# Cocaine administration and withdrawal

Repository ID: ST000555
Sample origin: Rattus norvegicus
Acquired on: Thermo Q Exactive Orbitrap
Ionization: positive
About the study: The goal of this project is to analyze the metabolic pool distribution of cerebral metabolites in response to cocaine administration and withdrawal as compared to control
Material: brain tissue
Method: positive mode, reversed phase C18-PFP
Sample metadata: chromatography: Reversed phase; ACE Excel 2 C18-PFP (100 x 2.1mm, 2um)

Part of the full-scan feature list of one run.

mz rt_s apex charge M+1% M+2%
621.6 39 4.9e4 - - -
917.0 39 4.9e4 1 93 -
880.8 39 4.7e4 - - -
861.0 39 4.7e4 - - -
926.8 39 4.6e4 - - -
919.4 39 4.5e4 - - -
201.1 39 4.5e4 - - -
844.3 39 4.4e4 - - -
948.6 39 4.3e4 - - -
719.6 39 4.1e4 - - -
497.8 39 4.1e4 - - -
308.8 39 1.5e5 - - -
338.9 39 1.0e5 - - -
523.8 39 8.9e4 - - -
985.5 39 8.2e4 1 52 -
941.3 39 7.7e4 - - -
971.3 39 6.8e4 - - -
701.7 39 6.5e4 - - -
571.7 39 6.5e4 - - -
960.3 39 6.4e4 - - -
841.4 39 6.1e4 - - -
884.9 39 6.0e4 - - -
696.9 39 5.9e4 - - -
664.9 39 5.8e4 - - -
555.8 39 5.8e4 - - -
836.9 39 5.6e4 - - -
645.7 39 5.4e4 - - -
954.4 39 4.9e4 - - -
808.1 39 4.9e4 - - -
637.8 39 4.9e4 - - -
764.4 39 4.6e4 - - -
723.4 39 4.6e4 - - -
965.4 39 4.2e4 - - -
851.2 39 4.1e4 - - -
762.6 39 4.0e4 - - -
130.2 39 1.5e5 - - -
341.0 39 9.2e4 - - -
441.2 39 8.5e4 - - -
431.0 39 7.2e4 - - -
739.8 39 5.6e4 - - -
911.8 39 5.2e4 - - -
361.9 39 4.7e4 - - -
307.0 40 1.7e5 1 11 -
270.0 40 1.3e5 1 13 -
313.0 40 8.1e4 - - -
305.8 40 7.6e4 - - -
362.7 40 7.1e4 - - -
299.9 40 9.0e4 - - -
273.0 40 8.8e4 - - -
291.2 40 5.2e4 - - -
319.9 40 4.5e4 - - -
370.7 40 4.3e4 - - -
378.1 40 1.1e5 - - -
342.8 41 1.5e5 - - -
332.0 41 1.2e5 1 34 -
265.1 41 1.0e5 - - -
343.8 41 1.0e5 - - -
188.1 41 7.9e4 - - -
349.1 41 7.3e4 - - -
252.2 41 6.3e4 - - -
374.9 41 5.7e4 - - -
174.2 41 5.5e4 - - -
326.9 41 5.4e4 - - -
357.0 41 1.3e5 1 28 -
465.8 41 1.2e5 1 25 -
202.0 41 1.1e5 - - -
294.9 41 1.0e5 - - -
481.9 41 7.4e4 1 27 -
472.7 41 6.5e4 - - -
268.2 41 5.4e4 - - -
458.6 41 5.2e4 1 34 -
348.1 41 5.2e4 - - -
338.0 41 5.1e4 - - -
465.6 42 1.4e5 1 21 -
197.0 42 1.2e5 - - -
181.0 42 1.1e5 - - -
261.1 42 1.0e5 - - -
247.1 42 9.8e4 - - -
214.1 42 8.7e4 - - -
368.9 42 8.3e4 - - -
345.8 42 5.7e4 - - -
352.9 42 5.1e4 - - -
383.0 42 4.2e4 - - -
464.7 42 3.9e4 - - -
309.2 42 1.3e5 - - -
159.1 42 1.0e5 - - -
179.0 42 9.2e4 - - -
386.7 42 6.4e4 1 30 13
399.6 42 5.3e4 - - -
336.0 42 4.0e4 - - -
393.6 42 4.0e4 - - -
522.9 42 7.4e4 - - -
528.9 42 6.3e4 - - -
538.5 42 6.1e4 - - -
507.7 42 6.1e4 1 20 -
489.9 42 6.0e4 1 29 -
741.7 42 5.6e4 - - -
504.8 42 5.0e4 - - -
507.1 42 4.9e4 - - -
173.1 43 1.3e5 - - -
